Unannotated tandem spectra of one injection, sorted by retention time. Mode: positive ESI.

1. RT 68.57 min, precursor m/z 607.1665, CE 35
tall (> 20 %)	271.1097, 475.1883
medium (5–20 %)	589.3659
short (≤ 5 %)	571.4774, 588.4249

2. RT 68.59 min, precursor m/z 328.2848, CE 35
tall (> 20 %)	269.0508, 309.2135, 310.2668
short (≤ 5 %)	127.0046, 142.9715, 213.0918, 227.1948, 236.2215, 249.2522, 286.1064

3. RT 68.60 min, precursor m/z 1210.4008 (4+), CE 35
tall (> 20 %)	1261.5370, 1393.7008, 1427.2662, 1470.5228, 1476.3114
medium (5–20 %)	1054.6516, 1131.7056, 1356.7731, 1460.3616, 1892.1003

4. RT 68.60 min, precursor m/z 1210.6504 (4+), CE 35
tall (> 20 %)	1103.1844, 1262.0510, 1427.6223, 1470.7279, 1476.6359
medium (5–20 %)	658.4421, 1356.4384, 1393.9824, 1421.7988, 1464.5569

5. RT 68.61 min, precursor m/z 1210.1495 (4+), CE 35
tall (> 20 %)	1028.7935, 1166.4417, 1168.1115, 1242.9407, 1261.3698, 1284.8423, 1290.3923, 1393.3604, 1475.9016, 1476.8291

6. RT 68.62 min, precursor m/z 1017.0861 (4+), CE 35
tall (> 20 %)	766.7670, 816.8826, 952.2076, 961.7856, 992.6160, 1001.3264, 1111.4077, 1245.1279, 1267.0656, 1372.5752

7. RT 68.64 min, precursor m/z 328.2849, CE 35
tall (> 20 %)	269.0529, 309.2679, 310.2521
medium (5–20 %)	249.2175
short (≤ 5 %)	213.0720, 227.1219, 228.1691, 236.1543, 286.2456, 311.2103

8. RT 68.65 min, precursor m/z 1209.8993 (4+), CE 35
tall (> 20 %)	780.7610, 1054.4355, 1255.7319, 1290.6051, 1355.9231, 1387.3597, 1432.7255, 1469.9449, 1476.0519, 1758.1349

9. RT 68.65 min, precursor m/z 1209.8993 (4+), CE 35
tall (> 20 %)	1262.1160, 1393.9523, 1427.7084, 1476.8439
medium (5–20 %)	1054.5088, 1163.8560, 1255.9452, 1356.3416, 1470.9265, 1476.1725

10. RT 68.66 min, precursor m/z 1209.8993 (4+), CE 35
tall (> 20 %)	1262.0293, 1394.2123, 1427.9501, 1471.0118, 1476.9391
medium (5–20 %)	1054.5139, 1164.1261, 1256.1023, 1262.7318, 1356.5321

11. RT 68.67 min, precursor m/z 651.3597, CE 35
tall (> 20 %)	271.1578, 519.1531
medium (5–20 %)	565.1519
short (≤ 5 %)	403.1444, 433.1558, 475.2145, 607.1463, 633.2177

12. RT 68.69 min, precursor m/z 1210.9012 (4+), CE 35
tall (> 20 %)	1261.8104, 1470.7273, 1476.7167
medium (5–20 %)	1055.4705, 1103.1483, 1163.8718, 1262.5195, 1356.1403, 1394.0203, 1427.8054

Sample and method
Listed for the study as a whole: Petroselinum crispum, blank sample
MS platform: LTQ-FT (Thermo Fisher Scientific)
Run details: organism: Petroselinum crispum; cultivar: Paramount; treatment: cultivation shelf grown, 34S labeled
Study: LC-MS analysis of parsley
